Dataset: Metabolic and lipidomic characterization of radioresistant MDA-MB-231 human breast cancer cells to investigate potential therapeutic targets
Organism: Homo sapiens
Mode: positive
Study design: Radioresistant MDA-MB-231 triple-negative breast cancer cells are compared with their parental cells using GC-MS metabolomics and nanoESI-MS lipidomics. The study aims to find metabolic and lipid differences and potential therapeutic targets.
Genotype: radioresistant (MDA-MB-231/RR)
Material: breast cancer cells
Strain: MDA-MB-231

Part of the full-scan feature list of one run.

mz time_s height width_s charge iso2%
768.5 112 2.4e4 4 - -
565.0 112 2.3e4 4 1 -
703.0 112 2.1e4 4 - -
1040.6 112 1.9e4 3 - -
797.6 112 3.1e4 3 - -
746.5 112 3.1e4 5 - -
1036.6 112 2.9e4 6 - -
704.5 112 2.6e4 6 - -
623.0 112 2.6e4 1 - -
583.1 112 2.3e4 4 - -
655.3 112 2.0e4 1 - -
833.9 112 2.9e4 6 1 -
625.2 112 2.7e4 7 - -
616.9 112 2.4e4 1 - -
1169.5 112 2.1e4 3 - -
734.9 112 2.1e4 1 - -
580.0 112 2.0e4 6 - -
944.0 112 2.0e4 5 - -
798.7 112 2.7e4 8 - -
563.4 112 2.5e4 2 - -
596.0 112 2.5e4 3 - -
625.8 112 2.4e4 14 - -
835.5 112 2.2e4 3 - -
836.6 112 2.0e4 1 - -
734.6 113 3.1e4 4 1 -
733.5 113 3.0e4 8 - -
591.0 113 2.6e4 8 - -
690.8 113 1.9e4 1 - -
624.9 113 2.7e4 3 - -
744.4 113 2.2e4 7 - -
627.7 113 2.1e4 3 - -
598.8 113 2.0e4 4 - -
775.9 113 2.0e4 5 - -
774.8 113 2.5e4 5 - -
522.2 113 2.3e4 1 - -
1038.3 113 2.1e4 2 - -
586.9 113 2.1e4 4 - -
692.6 113 2.0e4 1 - -
584.2 113 2.0e4 6 - -
706.7 113 2.0e4 4 - -
613.0 113 3.0e4 2 1 -
832.1 113 2.5e4 3 - -
630.7 113 2.2e4 6 - -
587.2 113 2.1e4 2 - -
676.1 113 2.0e4 5 - -
596.5 113 1.9e4 2 - -
642.4 113 1.8e4 2 - -
684.1 113 2.8e4 9 - -
721.3 113 2.6e4 2 1 -
1033.1 113 2.2e4 6 - -
704.0 113 2.2e4 2 - -
748.2 113 1.9e4 7 - -
814.8 113 3.3e4 4 - -
594.1 113 3.2e4 5 - -
685.6 113 2.6e4 5 - -
576.9 113 2.4e4 3 - -
1034.9 113 2.2e4 1 - -
792.6 113 2.0e4 1 - -
1041.1 113 1.9e4 2 - -
816.0 113 3.5e4 1 - -
762.9 113 2.4e4 5 - -
1014.8 113 2.3e4 1 1 -
606.6 113 2.1e4 2 - -
684.6 113 2.1e4 5 - -
986.8 113 2.0e4 2 - -
598.9 113 1.9e4 3 - -
642.8 113 1.9e4 5 - -
585.9 114 3.3e4 1 - -
578.7 114 3.2e4 2 - -
762.2 114 2.3e4 2 - -
1032.6 114 2.2e4 6 - -
759.7 114 3.8e4 3 - -
1014.4 114 3.1e4 2 - -
612.2 114 2.5e4 2 - -
795.8 114 2.3e4 6 - -
747.4 114 2.3e4 10 - -
504.5 114 2.1e4 4 - -
821.9 114 1.9e4 3 - -
817.1 114 3.0e4 1 - -
508.6 114 3.0e4 4 - -
1037.1 114 2.9e4 4 1 -
808.6 114 2.6e4 9 - -
626.0 114 2.0e4 3 - -
986.3 114 3.0e4 8 - -
826.1 114 2.7e4 3 - -
628.7 114 2.2e4 8 - -
564.2 114 2.1e4 4 - -
824.5 114 2.1e4 2 - -
582.7 114 1.9e4 2 - -
985.5 114 2.8e4 12 - -
579.3 114 2.7e4 3 - -
768.2 114 2.3e4 4 - -
720.9 114 2.0e4 3 - -
823.0 114 2.8e4 12 - -
811.5 114 2.5e4 10 - -
718.5 114 2.0e4 4 - -
791.3 114 1.9e4 6 - -
579.5 114 1.9e4 1 - -
563.1 114 3.2e4 8 - -
594.0 114 2.8e4 2 - -
790.9 114 2.5e4 4 - -
810.5 114 2.5e4 7 - -
777.3 114 2.2e4 8 - -
706.5 114 2.1e4 4 - -
763.6 114 2.1e4 7 - -
632.9 114 1.9e4 2 - -
764.3 114 1.9e4 5 - -
1169.2 114 2.5e4 5 - -
687.8 114 2.2e4 2 - -
1020.8 114 2.1e4 3 - -
1038.5 114 1.9e4 1 - -
790.2 115 2.7e4 3 1 -
578.0 115 2.7e4 5 - -
833.1 115 2.8e4 1 - -
824.0 115 2.3e4 7 - -
563.5 115 2.2e4 1 - -
835.9 115 2.2e4 1 1 -
834.2 115 3.1e4 8 - -
746.5 115 3.1e4 5 - -
823.3 115 2.6e4 5 - -
623.5 115 2.2e4 3 - -
719.7 115 2.1e4 6 - -
707.8 115 1.9e4 2 - -
684.1 115 3.1e4 6 - -
595.7 115 2.6e4 7 - -
762.4 115 2.3e4 1 - -
623.2 115 2.0e4 10 - -
1009.8 115 3.2e4 3 - -
983.7 115 2.2e4 1 - -
840.4 115 2.2e4 2 - -
812.6 115 2.0e4 5 - -
894.0 115 1.9e4 1 - -
821.2 115 2.5e4 1 - -
1015.4 115 2.3e4 5 - -
562.8 115 2.2e4 3 - -
776.8 115 2.0e4 2 - -
895.7 115 3.4e4 4 - -
1028.6 115 2.2e4 1 - -
1007.2 115 2.2e4 1 - -
769.4 115 2.1e4 8 - -
629.2 115 2.1e4 1 - -
677.1 115 2.0e4 1 - -
897.5 115 2.0e4 2 - -
580.7 115 1.9e4 3 - -
816.8 116 3.6e4 4 - -
610.3 116 3.5e4 1 - -
1169.3 116 2.4e4 4 - -
826.3 116 2.3e4 3 - -
596.3 116 2.0e4 3 - -
1015.2 116 2.3e4 10 1 -
825.7 116 2.3e4 7 - -
1041.5 116 2.1e4 2 - -
848.8 116 2.0e4 1 1 -
789.6 116 3.6e4 6 - -
805.6 116 2.5e4 3 1 -
789.8 116 2.1e4 4 - -
793.5 116 2.1e4 3 - -
799.3 116 2.8e4 5 - -
1168.6 116 2.4e4 6 1 -
1034.8 116 2.3e4 2 - -
831.3 116 2.2e4 3 - -
1057.6 116 2.1e4 3 - -
1014.2 116 3.7e4 8 - -
593.3 116 2.6e4 1 - -
794.4 116 2.4e4 6 - -
615.4 116 1.9e4 2 - -
579.0 116 3.5e4 3 - -
595.4 116 3.4e4 3 - -
671.0 116 2.3e4 4 - -
777.6 116 2.0e4 8 - -
632.6 116 1.9e4 1 1 -
810.9 117 2.1e4 3 - -
1036.9 117 3.0e4 3 1 -
821.3 117 2.6e4 3 - -
616.1 117 2.4e4 6 1 -
634.8 117 1.8e4 1 - -
703.6 117 2.4e4 2 - -
680.3 117 2.0e4 1 - -
842.0 117 2.2e4 1 - -
822.2 117 2.0e4 2 - -
706.4 117 1.9e4 2 - -
768.3 117 3.0e4 4 - -
746.6 117 2.8e4 3 - -
686.9 117 2.2e4 7 - -
631.8 117 2.3e4 1 - -
638.8 117 1.9e4 2 - -
785.7 118 2.5e4 1 - -
631.1 118 1.9e4 12 - -
812.9 118 2.3e4 6 1 -
806.3 118 2.0e4 7 - -
783.5 118 2.2e4 3 - -
984.8 118 2.2e4 2 - -
1015.3 118 2.1e4 4 - -
1033.9 118 2.2e4 2 - -
615.1 118 2.1e4 3 - -
637.3 118 1.9e4 2 - -
640.5 118 2.3e4 5 - -
848.3 118 1.9e4 1 1 -
812.1 118 2.6e4 3 - -
907.0 118 2.0e4 1 - -
